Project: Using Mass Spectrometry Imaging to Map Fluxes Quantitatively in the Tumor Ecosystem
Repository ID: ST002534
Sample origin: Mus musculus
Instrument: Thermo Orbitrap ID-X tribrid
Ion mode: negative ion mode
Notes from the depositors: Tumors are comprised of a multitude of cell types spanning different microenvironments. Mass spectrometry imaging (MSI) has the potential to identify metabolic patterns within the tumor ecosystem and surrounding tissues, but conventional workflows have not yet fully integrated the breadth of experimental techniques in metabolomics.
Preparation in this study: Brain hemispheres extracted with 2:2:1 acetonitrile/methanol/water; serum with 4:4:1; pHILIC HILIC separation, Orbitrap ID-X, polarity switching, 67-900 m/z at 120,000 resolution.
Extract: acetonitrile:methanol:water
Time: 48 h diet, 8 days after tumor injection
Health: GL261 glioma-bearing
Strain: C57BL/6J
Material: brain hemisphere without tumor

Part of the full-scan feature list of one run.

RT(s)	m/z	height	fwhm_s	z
492	252.934	4.9e3	10	-
492	617.167	4.9e3	8	-
492	616.163	4.4e3	10	-
492	621.180	4.3e3	10	1
492	98.955	3.7e3	15	-
492	256.905	3.3e3	10	-
492	186.965	3.1e3	8	-
492	479.047	2.4e3	10	-
492	614.156	2.3e3	8	-
492	309.082	2.2e3	8	-
492	484.065	2.1e3	8	-
492	264.951	1.7e3	11	-
494	103.039	3.7e4	23	-
494	196.938	2.6e4	13	-
494	401.050	1.2e4	11	-
494	392.876	8.7e3	11	-
494	372.901	8.2e3	15	-
494	406.068	7.8e3	8	-
494	410.081	6.2e3	6	-
494	409.078	5.1e3	8	-
494	408.074	5.1e3	8	-
494	405.064	4.6e3	8	-
494	404.061	4.0e3	8	-
494	360.949	3.8e3	8	-
494	407.072	3.7e3	8	-
494	412.088	3.3e3	6	-
494	403.058	2.9e3	10	-
494	294.906	2.7e3	8	-
494	414.859	2.5e3	6	-
494	261.073	2.3e3	8	-
494	363.959	2.1e3	11	-
496	282.953	1.2e4	8	-
496	285.963	6.8e3	8	-
496	158.950	6.2e3	8	-
496	194.937	4.1e3	13	-
496	374.866	3.3e3	8	-
496	314.880	3.0e3	10	-
496	374.878	2.0e3	10	-
496	265.020	2.0e3	10	-
498	79.957	3.3e4	8	1
498	98.956	2.6e4	10	-
498	196.923	1.5e4	8	-
498	550.832	5.8e3	34	-
498	79.956	4.2e3	11	-
498	352.925	3.9e3	8	-
498	196.931	1.9e3	8	-
499	98.964	4.2e3	10	-
499	97.959	3.7e3	13	-
499	448.885	3.2e3	11	-
501	94.990	2.5e4	8	-
501	176.926	8.1e3	9	-
501	78.961	6.7e3	8	1
501	702.852	5.9e3	32	-
501	174.964	5.4e3	13	-
501	106.964	5.1e3	13	-
501	78.962	4.0e3	6	-
501	216.934	3.7e3	61	-
501	726.787	3.7e3	44	-
501	174.965	2.6e3	9	-
501	118.918	2.1e3	9	-
501	528.884	2.0e3	11	-
501	156.953	2.0e3	13	-
501	175.998	1.8e3	9	-
503	94.990	2.6e4	32	-
503	264.943	1.7e4	9	1
503	166.975	1.3e4	6	-
503	267.952	8.0e3	9	-
503	345.949	5.0e3	9	-
503	123.902	3.8e3	34	-
503	121.029	2.1e3	13	-
503	96.009	1.9e3	13	-
503	528.890	1.8e3	25	-
503	242.931	1.7e3	30	-
503	637.833	1.7e3	17	-
505	92.034	1.9e4	15	-
505	342.939	1.2e4	8	1
505	702.841	4.2e3	21	-
505	167.978	3.9e3	9	-
505	254.923	2.6e3	8	-
505	714.823	2.4e3	21	-
505	203.020	1.7e3	11	-
507	274.882	1.5e4	11	-
507	175.960	1.3e4	28	-
507	726.798	7.9e3	25	-
507	626.842	2.9e3	17	-
507	643.896	2.4e3	19	-
507	527.891	2.1e3	15	-
509	350.913	2.3e4	17	-
509	548.862	5.6e3	32	-
509	350.907	3.3e3	26	-
509	461.869	1.7e3	11	-
511	193.023	1.2e4	13	-
511	87.009	8.8e3	8	-
511	374.867	4.7e3	17	-
511	75.009	3.4e3	13	-
513	214.937	3.2e4	94	1
513	442.018	2.1e4	9	1
513	176.961	1.8e4	80	-
513	126.905	1.2e4	15	-
513	138.935	1.1e4	32	-
513	158.950	9.4e3	26	-
513	88.040	6.1e3	19	-
513	372.890	5.6e3	28	-
513	447.034	5.1e3	9	1
513	724.824	4.2e3	34	-
513	129.019	3.8e3	23	-
513	230.914	3.8e3	11	-
513	374.879	3.7e3	19	-
513	134.047	3.6e3	32	-
513	617.984	3.6e3	9	-
513	572.813	3.4e3	28	-
513	96.009	2.8e3	29	-
513	403.833	2.8e3	15	-
513	130.022	2.4e3	7	-
513	77.970	2.4e3	9	-
513	121.029	2.3e3	9	-
513	604.072	2.2e3	7	1
513	96.985	2.1e3	11	-
513	148.033	2.0e3	11	-
513	448.899	2.0e3	19	-
513	174.012	1.9e3	7	-
513	171.139	1.9e3	21	-
513	713.837	1.9e3	9	-
515	111.009	3.0e4	15	1
515	112.012	2.4e4	13	-
515	113.015	1.5e4	9	-
515	112.986	1.3e4	17	-
515	85.029	7.9e3	15	-
515	92.022	6.2e3	25	-
515	367.987	5.7e3	9	-
515	366.983	5.4e3	7	-
515	100.986	5.0e3	31	-
515	75.962	4.6e3	27	-
515	90.971	4.2e3	42	-
515	93.019	4.0e3	23	-
515	88.012	3.8e3	11	-
515	368.990	3.2e3	9	-
515	105.936	3.1e3	40	-
515	147.030	2.1e3	11	-
515	760.893	2.0e3	23	-
516	194.027	2.8e4	11	1
516	192.019	1.2e4	9	-
516	173.496	9.5e3	9	-
516	87.009	9.3e3	11	-
516	114.019	6.8e3	11	-
516	191.015	5.6e3	17	-
516	173.009	4.8e3	11	-
516	98.025	4.5e3	46	-
516	106.965	4.3e3	11	-
516	74.991	4.2e3	13	-
516	111.008	3.6e3	9	-
516	174.949	3.5e3	27	-
516	193.020	3.5e3	11	-
516	86.033	3.5e3	11	-
516	760.905	3.4e3	27	-
516	74.025	3.3e3	21	-
516	130.087	3.0e3	17	-
516	91.040	2.3e3	17	-
516	158.925	2.3e3	40	-
516	124.040	2.3e3	17	-
516	369.994	2.2e3	11	-
516	548.850	2.2e3	28	-
516	116.035	2.2e3	36	-
516	748.777	2.0e3	17	-
518	207.015	2.6e4	11	1
518	116.928	2.1e4	13	-
518	175.025	3.6e3	11	-
518	118.918	3.0e3	13	-
522	99.926	5.7e3	19	-
522	394.884	2.0e3	28	-
524	133.014	1.0e4	19	-
524	194.906	9.5e3	12	-
524	177.003	6.8e3	6	-
524	117.019	2.9e3	15	-
526	93.001	2.6e4	15	-
526	205.035	1.2e4	10	1
526	548.869	1.2e4	36	-
526	96.960	7.6e3	10	-
526	212.059	3.2e3	10	-
526	210.052	3.2e3	10	-
526	209.049	2.8e3	8	-
526	208.046	2.0e3	8	-
526	196.926	1.9e3	10	-
526	527.890	1.7e3	12	-
526	211.056	1.7e3	8	-
528	272.925	4.9e3	31	-
528	106.965	3.5e3	21	-
528	234.920	2.8e3	21	-
528	235.046	2.1e3	25	-
530	103.039	3.5e4	8	-
530	350.914	2.3e4	23	-
530	91.021	2.3e4	6	-
530	392.877	1.4e4	12	-
530	117.019	1.3e4	10	-
530	175.960	1.0e4	32	-
530	90.028	9.0e3	56	-
530	161.009	8.2e3	12	-
530	189.004	2.3e3	10	-
530	648.819	2.3e3	8	-
530	134.018	2.0e3	14	-
